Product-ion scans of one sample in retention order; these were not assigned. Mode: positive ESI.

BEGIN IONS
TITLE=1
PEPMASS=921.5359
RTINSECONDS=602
921.537 9
918.558 4
906.523 3
905.527 6
904.523 7
903.526 11
646.236 6
645.233 16
644.238 18
643.231 47
642.222 9
628.225 8
627.221 37
626.223 35
625.222 100
612.494 4
594.196 4
593.192 7
583.210 4
565.198 5
305.966 4
END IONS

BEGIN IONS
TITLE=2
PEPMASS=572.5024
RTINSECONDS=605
570.493 57
570.453 63
570.416 74
569.453 88
569.417 100
569.313 44
315.215 39
315.182 81
315.143 47
313.167 55
281.251 36
280.248 68
274.236 36
257.208 43
197.055 58
195.076 43
173.077 39
147.092 46
123.089 39
123.012 55
119.057 43
117.040 45
END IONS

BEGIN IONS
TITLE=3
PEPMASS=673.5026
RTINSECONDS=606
673.500 50
671.487 18
670.545 3
615.483 6
614.482 38
613.479 100
612.468 6
611.465 18
416.311 4
358.234 22
357.231 86
356.220 6
355.215 16
353.320 3
352.313 12
317.236 7
303.220 7
289.166 5
END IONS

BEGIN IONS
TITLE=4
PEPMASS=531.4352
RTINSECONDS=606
531.437 100
529.420 19
529.335 2
528.406 8
513.365 2
473.357 2
407.309 3
403.313 2
389.294 2
365.257 2
287.098 2
274.235 2
221.102 3
205.064 2
181.060 2
175.128 2
157.075 2
137.105 3
137.031 2
133.076 2
119.056 1
95.053 2
END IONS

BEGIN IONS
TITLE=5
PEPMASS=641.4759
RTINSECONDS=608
641.474 100
639.535 8
639.463 13
638.536 12
638.444 6
582.456 6
581.450 13
520.505 11
518.492 6
502.494 13
500.482 9
403.240 7
386.229 10
385.228 49
383.211 6
381.195 4
358.234 6
357.230 30
342.238 4
341.234 9
280.252 5
264.254 11
END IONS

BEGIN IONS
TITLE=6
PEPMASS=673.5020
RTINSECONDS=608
673.499 76
671.486 75
671.383 16
670.502 13
615.474 10
614.483 41
613.480 100
612.462 14
611.462 30
417.258 8
416.313 10
415.236 13
388.200 8
358.232 19
357.231 74
356.216 10
355.215 40
352.311 23
289.165 9
237.093 9
197.061 12
108.017 12
END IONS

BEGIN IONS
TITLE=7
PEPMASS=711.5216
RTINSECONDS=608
709.522 5
708.523 5
379.312 5
335.205 3
334.199 24
333.195 100
315.184 4
302.170 6
301.168 26
283.157 12
273.170 9
273.133 3
205.104 6
203.086 11
191.085 6
177.069 12
165.068 19
163.052 10
151.049 6
END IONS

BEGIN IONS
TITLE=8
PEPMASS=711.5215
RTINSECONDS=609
708.525 3
379.312 6
335.201 4
334.198 23
333.196 100
315.184 4
302.173 6
301.168 28
284.158 3
283.156 13
273.171 13
255.160 4
205.103 5
203.087 13
191.086 6
189.071 4
177.069 10
165.068 22
163.052 11
151.050 10
END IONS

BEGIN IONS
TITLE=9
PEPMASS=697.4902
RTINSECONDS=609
697.485 100
695.545 8
694.536 12
639.487 4
638.483 22
637.480 48
630.540 4
438.297 2
382.235 12
381.233 53
END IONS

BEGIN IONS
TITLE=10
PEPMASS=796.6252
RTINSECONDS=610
796.621 10
794.566 7
793.605 3
185.055 7
184.052 100
END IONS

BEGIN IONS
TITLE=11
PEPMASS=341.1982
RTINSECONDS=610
341.198 100
339.183 45
323.195 6
298.262 6
265.090 6
209.062 9
199.076 8
183.039 9
181.061 6
155.061 5
145.074 7
121.071 6
119.056 9
107.054 5
83.045 5
END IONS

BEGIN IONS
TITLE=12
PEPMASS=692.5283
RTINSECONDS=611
692.528 100
690.518 2
689.517 3
637.478 3
630.535 3
629.533 12
628.529 30
612.531 2
557.489 1
440.293 3
439.300 9
438.296 38
381.231 4
376.311 2
375.298 5
374.295 15
293.119 1
277.198 2
197.062 1
152.043 1
END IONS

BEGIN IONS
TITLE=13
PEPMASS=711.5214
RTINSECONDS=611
576.493 4
416.315 3
379.314 5
352.311 4
334.198 23
333.195 100
315.185 3
302.169 6
301.168 30
284.160 3
283.156 11
273.171 10
273.135 3
255.159 3
205.103 4
203.087 10
191.086 6
189.070 3
177.069 10
165.067 17
163.052 10
151.051 7
END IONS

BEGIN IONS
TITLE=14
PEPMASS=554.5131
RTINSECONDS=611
552.613 8
551.632 11
538.511 9
537.505 42
536.502 100
520.498 5
519.492 31
518.490 65
500.474 6
488.481 8
302.295 5
285.283 12
284.283 32
266.269 27
254.267 5
253.220 5
252.217 30
235.188 7
217.176 5
123.090 5
109.070 7
81.035 5
END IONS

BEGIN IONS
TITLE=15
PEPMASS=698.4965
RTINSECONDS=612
698.486 100
696.615 13
696.519 13
695.529 25
694.542 4
679.478 3
640.491 4
638.483 12
637.479 18
559.507 3
440.298 4
439.238 3
382.236 7
381.233 20
311.265 7
229.177 3
225.052 3
193.065 3
175.126 3
135.092 5
123.088 3
109.070 5
END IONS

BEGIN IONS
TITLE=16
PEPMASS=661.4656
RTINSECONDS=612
661.464 100
659.505 13
658.503 16
602.446 5
601.440 12
551.334 2
550.341 5
549.340 10
546.374 4
490.319 3
489.315 5
437.212 2
377.184 4
243.070 2
226.061 3
225.058 17
207.047 4
197.061 4
189.034 1
179.049 4
161.035 1
107.056 2
END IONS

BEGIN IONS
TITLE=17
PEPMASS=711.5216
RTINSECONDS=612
379.311 4
334.198 21
333.196 100
315.182 3
302.170 6
301.168 27
284.159 3
283.156 10
273.172 10
255.159 4
205.104 4
203.087 13
191.085 6
189.069 4
177.069 12
165.068 22
163.052 10
151.051 7
END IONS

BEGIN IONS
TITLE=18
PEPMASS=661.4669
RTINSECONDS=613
661.467 100
659.510 10
658.501 15
603.454 2
602.444 6
601.445 17
550.341 3
549.336 9
546.375 3
495.258 1
490.319 3
489.316 8
437.210 2
377.184 2
243.072 2
226.060 3
225.059 25
207.046 5
197.061 2
189.033 1
179.047 2
161.036 2
END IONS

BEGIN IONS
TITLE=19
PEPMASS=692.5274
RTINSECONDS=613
692.529 100
690.541 16
689.514 13
637.484 3
633.500 3
630.541 8
629.524 13
628.530 36
559.491 4
558.482 23
443.347 3
439.302 13
438.294 25
383.357 4
375.302 6
374.294 19
293.199 4
293.122 4
197.062 3
189.142 3
181.061 3
121.071 3
END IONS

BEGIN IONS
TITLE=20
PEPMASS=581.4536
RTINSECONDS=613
581.449 65
579.437 100
579.355 3
579.314 3
578.661 5
578.582 5
578.422 4
327.220 13
326.207 11
325.203 34
323.187 6
282.268 5
262.238 7
123.015 5
END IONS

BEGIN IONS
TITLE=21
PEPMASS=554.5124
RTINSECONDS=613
552.613 59
552.420 12
551.628 100
551.364 9
537.505 18
536.503 41
519.490 14
518.494 26
325.155 8
301.203 20
299.184 18
297.171 38
296.319 24
295.152 7
285.286 11
284.281 9
266.271 10
252.215 8
251.108 7
181.063 8
123.014 13
121.072 11
END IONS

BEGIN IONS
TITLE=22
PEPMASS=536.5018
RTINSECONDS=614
281.254 4
280.250 18
263.241 21
262.238 100
256.248 4
250.238 7
94.032 4
END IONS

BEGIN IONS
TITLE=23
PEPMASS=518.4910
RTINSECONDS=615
281.255 6
280.250 20
263.241 21
262.238 100
256.249 6
250.238 10
94.030 4
END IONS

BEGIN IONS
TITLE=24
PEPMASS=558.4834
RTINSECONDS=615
558.483 100
556.440 10
555.437 12
555.272 2
305.230 3
303.218 3
303.179 4
301.206 3
299.184 2
295.144 3
276.216 3
237.093 2
235.111 2
221.096 2
181.061 2
179.045 2
165.105 3
153.067 2
149.107 2
133.078 2
123.054 2
123.013 3
END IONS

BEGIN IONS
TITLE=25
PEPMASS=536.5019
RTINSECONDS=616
282.264 4
281.254 3
280.250 20
264.251 4
263.242 22
262.238 100
256.250 3
250.237 6
121.072 3
119.056 5
94.032 4
END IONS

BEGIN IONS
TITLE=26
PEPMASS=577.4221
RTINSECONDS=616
577.421 100
575.468 3
575.419 3
575.329 1
574.451 2
519.287 1
517.421 1
340.187 1
339.186 3
333.194 1
325.203 1
323.188 3
322.173 3
321.170 13
321.113 1
187.132 1
179.043 1
158.084 1
147.091 1
145.076 1
137.106 1
123.013 1
END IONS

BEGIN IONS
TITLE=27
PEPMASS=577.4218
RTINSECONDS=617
577.422 100
575.456 2
574.443 1
340.188 1
339.182 3
325.203 1
323.184 3
322.175 2
321.172 13
145.074 1
END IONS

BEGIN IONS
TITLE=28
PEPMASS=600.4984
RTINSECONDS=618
598.452 58
597.453 100
597.306 14
537.432 13
499.367 12
345.230 14
343.215 27
341.200 58
299.192 23
283.191 19
281.177 34
253.178 28
237.092 13
235.114 12
225.148 16
173.111 12
159.092 23
157.078 13
147.090 19
145.074 13
131.058 14
123.012 19
END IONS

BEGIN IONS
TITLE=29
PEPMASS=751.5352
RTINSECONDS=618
751.536 100
749.549 2
748.557 1
611.532 1
499.310 1
498.311 4
497.305 15
496.291 2
495.289 6
392.285 3
362.267 2
361.265 10
341.198 1
320.135 1
313.263 1
307.287 1
294.301 2
269.212 1
239.220 1
203.160 1
184.051 2
119.057 1
END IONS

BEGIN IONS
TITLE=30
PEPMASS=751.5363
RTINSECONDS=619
751.536 100
749.599 1
749.555 1
499.319 1
498.309 5
497.306 15
496.293 3
495.292 8
475.326 1
393.286 1
392.286 2
362.269 2
361.265 8
341.204 1
314.268 1
313.262 2
239.225 1
203.162 1
185.022 1
184.050 1
147.090 1
95.054 1
END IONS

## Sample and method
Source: Lobophytum sp.
MS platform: maXis
Material: soft coral extract
Data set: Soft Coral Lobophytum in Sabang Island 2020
